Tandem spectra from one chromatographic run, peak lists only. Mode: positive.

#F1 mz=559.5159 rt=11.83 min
# TOP
559.5186
# MID
557.4351
# LOW
499.2450 181.1466 468.3132 125.0968 233.1130 254.0490 181.0801

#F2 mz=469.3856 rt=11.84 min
# TOP
469.3827
# MID
118.0799 202.0452 189.0183 153.0892 197.1246 188.1169 268.0810 155.0878

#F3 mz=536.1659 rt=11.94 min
# TOP
299.0618
# HIGH
167.0554 282.2780
# MID
300.0634 344.9777 359.0297 301.0603 281.0511 239.0953 415.0357

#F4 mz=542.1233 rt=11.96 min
# TOP
542.1205
# HIGH
167.0579 301.0583
# MID
302.0573 300.0587 299.0627 303.0523 283.2837 282.2819 347.9765

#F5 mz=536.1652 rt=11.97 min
# TOP
299.0620
# HIGH
167.0553 300.0627
# MID
344.9767 282.2787 301.0609 281.0505 239.0950 415.0362 225.0433

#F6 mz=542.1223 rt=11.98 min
# TOP
542.1176 301.0580
# HIGH
302.0605 300.0608 227.0414 169.0551 283.2850 299.0644
# MID
167.0551 419.0304

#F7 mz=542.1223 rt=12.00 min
# TOP
542.1232 301.0578
# HIGH
167.0553 302.0587 303.0562
# MID
299.0604 300.0666 347.9740 283.2867 417.0376

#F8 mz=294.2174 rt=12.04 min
# TOP
249.1602
# HIGH
221.1636 294.2180
# MID
125.0697 250.1665 193.1325 137.0717 165.1078 237.1223 247.1436

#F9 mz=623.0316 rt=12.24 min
# TOP
623.0314 540.0060
# HIGH
477.9893 558.0182 475.9935
# MID
393.9713 455.9915 331.9536 541.0145 415.9744

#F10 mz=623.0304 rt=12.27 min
# TOP
540.0065 623.0345
# HIGH
477.9900 475.9953
# MID
558.0172 393.9698 455.9884 415.9728 413.9777 351.9602

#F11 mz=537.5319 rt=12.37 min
# TOP
282.2779
# MID
283.2829 281.2961 299.3034 254.2499
# LOW
497.2736 308.1521

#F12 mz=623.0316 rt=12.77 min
# TOP
540.0060 623.0291
# HIGH
477.9894 455.9865 393.9695 475.9956
# MID
558.0178 413.9776 415.9764 457.9743

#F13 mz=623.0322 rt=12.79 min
# TOP
623.0311 540.0082
# HIGH
477.9893 558.0226 475.9918
# MID
393.9711 413.9762 455.9907 351.9636 331.9485

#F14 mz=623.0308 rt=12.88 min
# TOP
623.0303 540.0016
# HIGH
558.0150 475.9908 477.9896 393.9672
# MID
415.9716 351.9621 455.9799 331.9565

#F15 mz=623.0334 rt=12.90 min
# TOP
540.0054 623.0285
# HIGH
477.9852 558.0117 455.9869
# MID
393.9689 475.9905 413.9820 351.9591 541.0109

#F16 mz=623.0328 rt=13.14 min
# TOP
623.0309 540.0056
# HIGH
477.9892 558.0164
# MID
393.9702 475.9932 455.9876 413.9769 415.9708 541.0106

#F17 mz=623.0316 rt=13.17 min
# TOP
540.0059 623.0312
# HIGH
477.9890 558.0165
# MID
475.9926 393.9701 455.9878 413.9774 415.9714 331.9530

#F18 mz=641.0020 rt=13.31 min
# TOP
602.0233 622.0258
# MID
129.1004 111.0486 603.0298 305.1694 127.0486 456.9374 120.0762 121.0660

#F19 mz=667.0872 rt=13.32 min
# TOP
622.0283
# MID
540.0049 623.0380 159.0878 160.0981
# LOW
129.1064 621.9399 478.0011 129.0682 307.1883

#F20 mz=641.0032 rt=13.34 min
# TOP
602.0210
# HIGH
622.0258
# MID
102.0557 197.1304 183.1592 603.0266 120.0809 129.1040 601.9486 303.9929

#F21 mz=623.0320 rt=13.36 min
# TOP
540.0063 623.0317
# HIGH
477.9902 558.0172
# MID
475.9942 393.9703 455.9874 413.9771 415.9725 541.0092

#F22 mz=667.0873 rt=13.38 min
# TOP
622.0289
# MID
129.1033 623.0262 540.0132 602.0174 110.0699 582.0161 599.9468 334.1334 468.3542

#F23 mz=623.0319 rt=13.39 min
# TOP
540.0056 623.0314
# HIGH
477.9893 558.0166 475.9930
# MID
393.9706 455.9876 413.9761 415.9728 331.9540

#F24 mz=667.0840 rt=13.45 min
# TOP
622.0276
# MID
623.0398 540.0096 558.0219 602.0122 214.1205 141.1037 249.1209 239.1093
# LOW
298.0987

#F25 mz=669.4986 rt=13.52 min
# TOP
622.0299
# MID
623.0384 602.0214 540.0028 641.0073 186.1207 609.8136 146.0810 477.2466 588.8058

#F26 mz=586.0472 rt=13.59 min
# TOP
558.0150
# MID
586.0494 455.9912 211.1135 331.9493 475.9995 350.9524 110.0712 127.0401 152.0552

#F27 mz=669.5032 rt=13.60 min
# TOP
622.0308
# HIGH
602.0283
# MID
623.0310 152.0567 540.0018 603.0182 149.0451 531.7747 459.0160 584.4828

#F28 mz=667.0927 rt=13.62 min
# TOP
622.0267
# HIGH
602.0214
# MID
540.0081 623.0298 415.1364 622.3000 614.9282 413.9795 477.9957 185.0890

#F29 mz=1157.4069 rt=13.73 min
# TOP
204.0861
# HIGH
186.0755
# MID
350.1440 622.0306 222.0995 442.1599 126.0600 138.0508 205.0840 1148.9634

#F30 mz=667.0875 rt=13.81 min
# TOP
622.0281
# MID
623.0353 152.0559 540.0020 477.9964 602.0541 602.0149 98.9818 393.9720 436.2795

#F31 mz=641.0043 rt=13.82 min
# TOP
602.0216
# MID
603.0203 582.0179 622.0388 503.0347 201.1133 372.6925 102.0561 525.1589 308.9954

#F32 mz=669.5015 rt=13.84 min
# TOP
622.0314
# MID
602.0237 152.0562 623.0292 540.0051 120.0780 650.9839
# LOW
666.6157 624.0505 236.0783

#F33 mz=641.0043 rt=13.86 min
# TOP
602.0231
# MID
603.0314 622.0164 581.9957 161.9617 345.0426 577.7229 127.0392 337.9644 550.2285

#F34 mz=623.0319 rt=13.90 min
# TOP
623.0314 540.0059
# HIGH
477.9893 558.0167
# MID
393.9712 475.9943 455.9865 413.9756 415.9727 541.0096

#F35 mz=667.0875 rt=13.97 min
# TOP
622.0320
# HIGH
623.0272
# MID
539.9997 602.0221 112.0497 152.0537 613.5679
# LOW
520.0052 110.0742 204.0988

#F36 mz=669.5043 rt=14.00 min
# TOP
622.0310
# MID
623.0338 152.0582 539.9994 602.0269 136.0553
# LOW
557.7256 632.5104 531.2593 587.6826

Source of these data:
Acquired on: maXis
This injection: run type: blank
Study: C.acnes and S.aureus BHI coculture
Repository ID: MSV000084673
